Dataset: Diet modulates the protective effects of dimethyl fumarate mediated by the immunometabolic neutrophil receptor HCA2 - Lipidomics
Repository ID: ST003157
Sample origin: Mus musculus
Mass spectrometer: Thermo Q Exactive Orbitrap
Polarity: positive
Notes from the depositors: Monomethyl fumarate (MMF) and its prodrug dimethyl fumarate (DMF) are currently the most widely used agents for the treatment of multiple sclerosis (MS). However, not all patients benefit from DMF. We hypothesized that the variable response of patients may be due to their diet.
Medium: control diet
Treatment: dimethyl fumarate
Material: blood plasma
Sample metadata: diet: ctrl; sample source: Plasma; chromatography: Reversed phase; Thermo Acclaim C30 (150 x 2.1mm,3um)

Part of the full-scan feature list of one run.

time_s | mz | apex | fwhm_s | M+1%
913 | 913.689 | 1.1e6 | 13 | 50
913 | 646.613 | 1.0e6 | 11 | 53
913 | 612.608 | 8.8e5 | 10 | 42
913 | 900.651 | 7.2e5 | 10 | 54
913 | 1632.310 | 4.9e5 | 11 | 102
913 | 890.622 | 4.9e5 | 18 | -
913 | 648.628 | 3.5e5 | 10 | -
913 | 873.694 | 3.3e5 | 19 | 49
913 | 914.658 | 3.2e5 | 15 | 71
913 | 908.740 | 2.6e5 | 8 | -
915 | 887.673 | 5.0e5 | 27 | 72
915 | 1217.824 | 3.8e5 | 11 | 65
915 | 861.656 | 3.7e5 | 10 | -
915 | 1195.842 | 3.6e5 | 11 | 66
915 | 1036.626 | 3.6e5 | 12 | 44
918 | 774.602 | 2.5e5 | 13 | -
920 | 996.743 | 1.4e6 | 10 | 69
920 | 1018.725 | 2.0e5 | 13 | 67
922 | 694.598 | 4.1e5 | 8 | 46
922 | 881.684 | 2.3e5 | 13 | 43
923 | 529.462 | 3.6e6 | 13 | 37
923 | 671.523 | 2.7e6 | 11 | 45
923 | 617.587 | 1.9e6 | 13 | 42
923 | 666.568 | 1.8e6 | 11 | 44
923 | 780.589 | 1.5e6 | 13 | 50
923 | 802.571 | 1.1e6 | 11 | 44
923 | 569.455 | 1.1e6 | 11 | 44
923 | 545.457 | 6.0e5 | 13 | -
923 | 473.399 | 5.2e5 | 11 | 35
923 | 555.581 | 4.2e5 | 13 | 33
923 | 546.462 | 4.0e5 | 11 | 27
923 | 938.546 | 3.6e5 | 13 | 55
923 | 687.497 | 2.9e5 | 11 | 40
926 | 766.657 | 6.9e6 | 12 | 51
926 | 758.607 | 6.2e6 | 11 | 49
926 | 784.668 | 5.7e6 | 12 | 48
926 | 604.603 | 2.9e6 | 13 | 43
926 | 970.727 | 2.0e6 | 12 | 59
926 | 642.580 | 6.4e5 | 9 | 41
926 | 586.592 | 4.9e5 | 12 | 50
926 | 870.558 | 4.8e5 | 13 | 46
926 | 1590.310 | 4.2e5 | 9 | 114
926 | 874.633 | 3.8e5 | 12 | 60
926 | 992.708 | 3.1e5 | 12 | 57
926 | 602.588 | 3.0e5 | 9 | -
926 | 807.617 | 2.7e5 | 13 | -
926 | 1010.611 | 2.4e5 | 13 | 55
928 | 866.664 | 3.9e6 | 17 | 55
928 | 654.640 | 5.6e5 | 12 | 49
928 | 888.644 | 5.5e5 | 15 | 65
928 | 669.621 | 2.8e5 | 14 | 65
931 | 906.260 | 4.0e6 | 11 | 87
931 | 633.507 | 3.5e6 | 14 | 42
931 | 868.678 | 2.6e6 | 18 | 52
931 | 628.552 | 1.9e6 | 14 | 40
931 | 523.472 | 6.2e5 | 11 | 37
931 | 631.528 | 4.5e5 | 11 | 32
931 | 549.488 | 3.5e5 | 13 | 34
931 | 695.559 | 2.4e5 | 14 | -
931 | 820.622 | 2.4e5 | 15 | 44
933 | 837.679 | 2.7e6 | 16 | 58
933 | 659.523 | 1.9e6 | 13 | 42
933 | 654.567 | 1.1e6 | 13 | 43
933 | 1108.621 | 2.6e5 | 16 | -
933 | 813.765 | 2.4e5 | 17 | 50
933 | 675.496 | 2.0e5 | 10 | 44
935 | 826.669 | 1.8e6 | 20 | 47
935 | 900.685 | 7.1e5 | 18 | 55
935 | 905.666 | 6.8e5 | 16 | 44
935 | 864.684 | 4.8e5 | 18 | 46
935 | 657.544 | 2.7e5 | 16 | 52
935 | 973.657 | 2.4e5 | 18 | 39
935 | 1041.643 | 2.0e5 | 18 | 42
937 | 685.437 | 2.9e5 | 20 | 48
938 | 935.732 | 6.1e6 | 12 | 61
938 | 930.777 | 9.3e5 | 12 | 65
938 | 1079.900 | 3.9e5 | 6 | 84
938 | 951.705 | 2.8e5 | 12 | 60
940 | 1498.938 | 7.9e5 | 10 | 84
940 | 1520.919 | 4.8e5 | 10 | 90
940 | 861.658 | 4.4e5 | 17 | -
940 | 1515.965 | 3.5e5 | 10 | 91
940 | 794.607 | 2.9e5 | 12 | 46
940 | 618.580 | 2.1e5 | 9 | -
943 | 688.623 | 1.8e6 | 14 | 47
943 | 666.641 | 1.3e6 | 12 | 44
943 | 593.599 | 1.0e6 | 10 | 37
943 | 864.646 | 6.3e5 | 21 | 59
943 | 615.581 | 4.6e5 | 10 | 45
943 | 917.672 | 4.5e5 | 15 | 53
943 | 985.659 | 2.2e5 | 33 | 65
946 | 827.702 | 6.8e6 | 18 | 53
946 | 842.665 | 5.0e6 | 18 | 54
946 | 789.686 | 1.7e6 | 16 | 49
946 | 849.685 | 1.5e6 | 21 | 50
946 | 972.744 | 1.0e6 | 12 | 59
946 | 946.728 | 4.8e5 | 12 | 64
946 | 811.668 | 4.3e5 | 18 | 45
946 | 752.621 | 3.9e5 | 11 | -
946 | 627.534 | 2.9e5 | 11 | -
946 | 992.763 | 2.6e5 | 11 | 60
946 | 932.635 | 2.2e5 | 18 | 61
946 | 648.630 | 2.2e5 | 21 | 43
948 | 832.665 | 1.0e6 | 12 | 53
948 | 656.597 | 8.7e5 | 10 | 43
948 | 784.624 | 5.5e5 | 12 | 49
948 | 616.605 | 3.6e5 | 10 | 41
948 | 792.672 | 2.4e5 | 27 | 51
948 | 810.686 | 2.2e5 | 9 | -
950 | 858.639 | 4.4e5 | 13 | -
950 | 727.484 | 3.3e5 | 25 | 46
952 | 685.538 | 5.8e5 | 18 | 45
952 | 705.502 | 5.4e5 | 28 | 45
952 | 680.584 | 4.1e5 | 14 | 46
952 | 840.683 | 2.7e5 | 22 | 49
952 | 619.603 | 2.6e5 | 14 | 47
954 | 662.607 | 2.0e6 | 11 | 44
954 | 640.625 | 1.5e6 | 14 | 47
954 | 874.669 | 8.7e5 | 24 | 56
954 | 808.623 | 7.7e5 | 14 | 55
954 | 746.607 | 6.0e5 | 19 | 50
954 | 711.554 | 3.0e5 | 14 | 39
954 | 928.761 | 2.7e5 | 13 | -
954 | 622.614 | 2.5e5 | 12 | -
956 | 833.710 | 1.2e6 | 13 | 56
956 | 902.701 | 1.1e6 | 15 | 53
956 | 804.648 | 1.1e6 | 15 | 39
956 | 933.718 | 7.2e5 | 13 | 62
956 | 846.707 | 4.7e5 | 10 | 47
956 | 830.663 | 4.3e5 | 25 | 51
956 | 859.643 | 3.3e5 | 19 | 68
956 | 758.642 | 2.2e5 | 36 | 42
959 | 905.669 | 5.7e5 | 22 | 48
959 | 684.650 | 5.7e5 | 10 | 41
959 | 1163.606 | 4.9e5 | 19 | 72
959 | 839.639 | 4.7e5 | 15 | 59
959 | 1624.343 | 4.6e5 | 9 | 95
959 | 855.693 | 4.2e5 | 13 | 87
959 | 973.657 | 3.8e5 | 18 | 45
959 | 1041.645 | 3.4e5 | 16 | 76
959 | 949.613 | 3.4e5 | 17 | 44
959 | 630.580 | 3.3e5 | 15 | 52
959 | 824.168 | 3.3e5 | 13 | -
959 | 796.623 | 3.1e5 | 15 | -
959 | 1231.593 | 2.9e5 | 17 | 60
959 | 1716.381 | 2.9e5 | 9 | 78
959 | 764.592 | 2.7e5 | 15 | 46
959 | 883.698 | 2.6e5 | 10 | -
959 | 1017.600 | 2.5e5 | 17 | 51
959 | 924.683 | 2.4e5 | 17 | 52
959 | 808.662 | 2.2e5 | 13 | -
962 | 891.654 | 5.2e6 | 15 | 54
962 | 959.642 | 1.8e6 | 17 | 61
962 | 1027.630 | 1.3e6 | 17 | 55
962 | 1095.617 | 9.2e5 | 17 | 61
962 | 908.644 | 7.0e5 | 15 | 44
962 | 881.625 | 5.5e5 | 17 | 50
962 | 948.742 | 4.3e5 | 12 | 68
962 | 1109.633 | 3.1e5 | 19 | 61
962 | 1177.620 | 2.6e5 | 15 | 68
962 | 771.612 | 2.4e5 | 18 | -
962 | 647.523 | 2.4e5 | 15 | 60
962 | 1085.587 | 2.2e5 | 14 | 63
964 | 832.620 | 7.9e5 | 23 | 53
964 | 904.713 | 3.2e5 | 22 | -
964 | 517.461 | 3.2e5 | 9 | 30
964 | 846.677 | 3.0e5 | 9 | 59
964 | 797.628 | 2.6e5 | 18 | -
964 | 976.630 | 2.4e5 | 17 | 71
964 | 1044.619 | 2.3e5 | 17 | 51
967 | 829.267 | 3.5e5 | 10 | -
967 | 830.267 | 3.0e5 | 10 | -
967 | 831.266 | 2.5e5 | 10 | 70
970 | 876.684 | 1.4e6 | 23 | 64
970 | 854.602 | 4.3e5 | 14 | 53
971 | 915.706 | 5.7e6 | 29 | 62
971 | 810.638 | 2.1e6 | 12 | 54
971 | 875.713 | 1.9e6 | 31 | 48
971 | 910.753 | 1.4e6 | 29 | 62
971 | 931.678 | 5.5e5 | 31 | 74
971 | 884.737 | 5.1e5 | 12 | 54
971 | 669.619 | 4.7e5 | 14 | 41
971 | 952.774 | 4.6e5 | 29 | 46
971 | 887.675 | 3.7e5 | 14 | 38
971 | 850.701 | 2.8e5 | 14 | -
974 | 780.672 | 3.5e6 | 12 | 52
974 | 798.683 | 3.0e6 | 12 | 50
974 | 889.690 | 2.0e6 | 14 | 59
974 | 618.619 | 1.5e6 | 12 | 45
974 | 834.638 | 1.0e6 | 16 | 47
974 | 600.608 | 2.2e5 | 11 | 50
974 | 772.620 | 2.2e5 | 29 | 48
974 | 856.619 | 2.2e5 | 16 | 55
974 | 888.651 | 2.1e5 | 11 | -
976 | 671.559 | 2.3e6 | 11 | 46
976 | 619.528 | 2.2e6 | 11 | 41
976 | 909.715 | 1.5e6 | 11 | 44
976 | 936.734 | 1.1e6 | 11 | -
976 | 599.502 | 1.0e6 | 11 | 36
976 | 850.667 | 8.7e5 | 50 | 60
976 | 631.566 | 7.0e5 | 11 | 39
976 | 656.597 | 5.8e5 | 9 | 50
976 | 625.517 | 5.7e5 | 9 | 42
976 | 758.607 | 5.6e5 | 12 | 49
976 | 830.708 | 5.5e5 | 9 | -
976 | 668.656 | 5.0e5 | 11 | 50
976 | 666.604 | 4.8e5 | 11 | 51
976 | 579.535 | 3.9e5 | 9 | 36
976 | 904.761 | 3.0e5 | 11 | 50
976 | 616.604 | 2.5e5 | 11 | 50
976 | 594.546 | 2.5e5 | 9 | -
976 | 620.561 | 2.2e5 | 11 | -
979 | 645.544 | 4.1e6 | 11 | 43
979 | 605.551 | 1.1e6 | 10 | 42
979 | 880.677 | 6.4e5 | 14 | 58
979 | 640.589 | 6.4e5 | 11 | 45
979 | 647.523 | 4.1e5 | 10 | 44
979 | 642.568 | 2.9e5 | 10 | 40
979 | 673.538 | 2.5e5 | 11 | 49
981 | 837.655 | 2.6e5 | 9 | -
983 | 878.700 | 2.4e6 | 22 | 59
983 | 776.654 | 1.3e6 | 22 | 49
983 | 863.674 | 4.9e5 | 21 | -
983 | 941.722 | 4.6e5 | 21 | -
983 | 900.683 | 2.9e5 | 19 | 58
983 | 786.638 | 2.1e5 | 14 | 35
984 | 577.517 | 8.5e5 | 11 | 36
986 | 808.622 | 1.3e6 | 13 | 48
986 | 980.280 | 1.1e6 | 8 | 95
986 | 576.536 | 9.4e5 | 10 | 42
986 | 603.533 | 7.6e5 | 12 | 43
986 | 581.491 | 4.4e5 | 9 | 39
986 | 830.604 | 3.7e5 | 13 | 57
986 | 597.465 | 2.7e5 | 8 | 39
986 | 852.588 | 2.3e5 | 13 | 52
988 | 913.691 | 2.2e6 | 16 | 65
988 | 908.736 | 1.3e6 | 13 | 60
988 | 880.711 | 2.7e5 | 22 | -
988 | 734.607 | 2.5e5 | 11 | 45
988 | 950.758 | 2.2e5 | 13 | 62
989 | 802.668 | 3.9e6 | 18 | 52
989 | 836.651 | 6.7e5 | 12 | -
989 | 824.650 | 4.9e5 | 25 | 48
989 | 1229.113 | 2.4e5 | 6 | -
991 | 648.629 | 7.8e6 | 9 | 47
991 | 1318.233 | 3.5e6 | 9 | 90
991 | 760.621 | 2.0e6 | 13 | 50
991 | 612.608 | 1.5e6 | 9 | 46
991 | 841.717 | 1.4e6 | 15 | 58
991 | 686.585 | 8.2e5 | 13 | 45
991 | 619.602 | 6.6e5 | 13 | 47
991 | 1022.758 | 6.1e5 | 11 | 73
991 | 1197.846 | 4.8e5 | 9 | 67
991 | 707.678 | 4.1e5 | 9 | 46
991 | 804.586 | 4.0e5 | 13 | 52
991 | 887.675 | 3.1e5 | 13 | 65
991 | 706.681 | 3.0e5 | 9 | -
991 | 942.725 | 2.8e5 | 22 | -
991 | 872.574 | 2.1e5 | 11 | 40
994 | 749.548 | 2.1e6 | 11 | 52
994 | 856.676 | 1.3e6 | 19 | 60
994 | 744.592 | 9.7e5 | 11 | 51
994 | 727.566 | 9.3e5 | 11 | 57
994 | 782.604 | 5.1e5 | 13 | 46
994 | 697.574 | 3.6e5 | 11 | 50
994 | 810.682 | 2.8e5 | 11 | -
996 | 803.700 | 7.7e5 | 16 | 59
1000 | 644.594 | 9.2e6 | 13 | 44
1000 | 937.745 | 5.7e6 | 19 | 62
1000 | 852.683 | 4.9e6 | 20 | 52
1000 | 911.728 | 4.7e6 | 19 | -
1000 | 654.639 | 1.8e6 | 11 | 45
1000 | 676.621 | 1.7e6 | 13 | 50
1000 | 932.790 | 9.4e5 | 21 | 67
1000 | 906.772 | 8.9e5 | 19 | 53
1000 | 874.666 | 7.1e5 | 19 | 62
1000 | 884.733 | 6.9e5 | 17 | 54
1000 | 671.558 | 5.3e5 | 13 | 56
1000 | 784.620 | 3.9e5 | 13 | 63
1000 | 854.601 | 3.2e5 | 15 | -
1000 | 974.815 | 2.2e5 | 21 | -
1000 | 905.715 | 2.1e5 | 38 | -
1004 | 604.602 | 5.1e6 | 11 | 41
1004 | 622.612 | 2.5e6 | 13 | 48
1004 | 810.637 | 1.8e6 | 11 | 49
1004 | 661.537 | 1.5e6 | 13 | 48
1004 | 818.662 | 1.5e6 | 15 | 41
1004 | 656.582 | 1.2e6 | 13 | 46
1004 | 870.693 | 9.7e5 | 16 | 53
1004 | 1539.324 | 8.4e5 | 11 | 117
1004 | 682.597 | 7.9e5 | 13 | 50
1004 | 815.764 | 7.7e5 | 15 | -
1004 | 919.687 | 6.8e5 | 15 | -
1004 | 1630.389 | 5.7e5 | 11 | 121
1004 | 963.626 | 5.4e5 | 17 | 50
1004 | 815.597 | 4.9e5 | 12 | -
1004 | 586.591 | 4.8e5 | 11 | -
1004 | 990.645 | 4.3e5 | 17 | 46
1004 | 523.471 | 4.3e5 | 9 | -
1004 | 832.618 | 4.0e5 | 13 | 47
1004 | 1099.603 | 3.4e5 | 20 | 53
1004 | 940.669 | 3.2e5 | 11 | -
1004 | 669.617 | 3.0e5 | 11 | -
1004 | 772.658 | 2.8e5 | 25 | -
1004 | 773.658 | 2.3e5 | 21 | -
1004 | 767.616 | 2.1e5 | 11 | -
1004 | 1167.589 | 2.1e5 | 20 | 87
1004 | 840.643 | 2.1e5 | 13 | 76
1007 | 905.668 | 8.7e6 | 15 | 55
1007 | 912.767 | 6.7e6 | 18 | 64
1007 | 973.656 | 3.1e6 | 17 | 53
1007 | 629.547 | 2.7e6 | 15 | 44
1007 | 933.693 | 2.3e6 | 20 | 70
1007 | 1732.409 | 2.2e6 | 11 | 110
1007 | 1041.643 | 2.1e6 | 17 | 52
1007 | 954.787 | 1.7e6 | 20 | 59
1007 | 844.678 | 1.3e6 | 31 | 62
1007 | 1109.631 | 1.3e6 | 19 | 66
1007 | 597.487 | 9.7e5 | 19 | 40
1007 | 922.658 | 9.5e5 | 17 | 53
1007 | 1024.771 | 9.5e5 | 11 | -
1007 | 895.639 | 8.7e5 | 15 | 55
1007 | 1177.618 | 7.1e5 | 19 | 74
1007 | 624.592 | 6.3e5 | 9 | 52
1007 | 838.183 | 5.2e5 | 11 | -
1007 | 589.554 | 5.1e5 | 17 | 47
1007 | 853.652 | 5.1e5 | 7 | -
1007 | 1123.647 | 4.9e5 | 17 | 63
1007 | 1055.659 | 4.8e5 | 17 | 73
1007 | 778.607 | 4.6e5 | 11 | 55
1007 | 987.673 | 4.6e5 | 19 | 71
1007 | 872.175 | 4.4e5 | 11 | -
1007 | 1031.613 | 4.1e5 | 17 | 46
1007 | 1191.633 | 4.0e5 | 15 | 52
1007 | 1058.631 | 3.2e5 | 17 | 56
1007 | 1245.604 | 2.9e5 | 22 | 81
1007 | 866.656 | 2.9e5 | 15 | 81
1007 | 906.172 | 2.8e5 | 12 | -
1007 | 859.723 | 2.4e5 | 25 | -
1007 | 1126.620 | 2.2e5 | 17 | 82
1007 | 1173.842 | 2.0e5 | 9 | -
1010 | 894.758 | 2.0e5 | 15 | -
1011 | 828.682 | 3.5e6 | 20 | 51
1011 | 953.791 | 1.0e6 | 20 | -
1011 | 998.756 | 8.8e5 | 10 | 73
1011 | 940.796 | 8.0e5 | 19 | 68
1011 | 1812.450 | 2.9e5 | 15 | 133
1011 | 1313.593 | 2.1e5 | 22 | 62
1013 | 909.716 | 5.6e5 | 14 | -
1013 | 1649.373 | 5.3e5 | 7 | -
1013 | 1730.413 | 4.7e5 | 9 | -
1013 | 1651.375 | 2.4e5 | 7 | -
1015 | 794.687 | 6.1e6 | 11 | 53
1015 | 812.698 | 5.2e6 | 11 | 53
1015 | 632.633 | 2.8e6 | 11 | 52
1015 | 786.637 | 9.7e5 | 11 | 48
1015 | 902.664 | 4.3e5 | 9 | 52
1015 | 614.623 | 4.2e5 | 13 | 46
1015 | 936.733 | 4.2e5 | 20 | -
1015 | 939.704 | 3.9e5 | 11 | 73
1015 | 753.579 | 3.1e5 | 11 | 67
1015 | 1646.365 | 2.6e5 | 7 | 99
1015 | 934.748 | 2.5e5 | 9 | -
1015 | 1038.642 | 2.4e5 | 11 | 71
1017 | 865.688 | 2.1e6 | 11 | 58
1017 | 825.696 | 5.8e5 | 10 | 57
1017 | 860.733 | 5.5e5 | 13 | -
1017 | 928.770 | 3.0e5 | 13 | 57
1017 | 808.620 | 2.3e5 | 11 | -
1017 | 832.700 | 2.1e5 | 25 | 75
1017 | 645.619 | 2.0e5 | 8 | -
1018 | 920.311 | 4.5e6 | 10 | 91
1018 | 670.611 | 1.3e6 | 10 | 49
1018 | 650.645 | 1.2e6 | 10 | 48
1018 | 630.618 | 6.6e5 | 10 | 53
1018 | 863.670 | 4.3e5 | 34 | 67
1018 | 648.629 | 3.5e5 | 13 | 42
1018 | 858.719 | 3.3e5 | 25 | -
1020 | 661.538 | 4.9e6 | 10 | 44
1020 | 687.554 | 4.0e6 | 10 | 45
1020 | 656.583 | 3.8e6 | 10 | 41
1020 | 682.598 | 3.0e6 | 10 | 48
1020 | 894.694 | 2.7e6 | 16 | 58
1020 | 672.626 | 1.4e6 | 10 | 46
1020 | 551.503 | 1.3e6 | 10 | 39
1020 | 713.569 | 1.3e6 | 10 | 45
1020 | 577.519 | 1.1e6 | 10 | 36
1020 | 708.614 | 1.0e6 | 10 | 45
1020 | 677.512 | 4.1e5 | 10 | 35
1020 | 703.528 | 3.5e5 | 10 | 47
1020 | 739.585 | 2.8e5 | 10 | 45
1020 | 383.315 | 2.7e5 | 10 | 24
1020 | 861.659 | 2.4e5 | 9 | 57
1025 | 1000.775 | 8.8e5 | 11 | 67
1025 | 599.538 | 3.7e5 | 8 | 41
1029 | 891.705 | 4.5e6 | 30 | 57
1029 | 851.712 | 1.9e6 | 27 | 60
1029 | 646.612 | 1.8e6 | 10 | 41
1029 | 886.751 | 1.4e6 | 32 | 57
1029 | 624.630 | 1.3e6 | 10 | 44
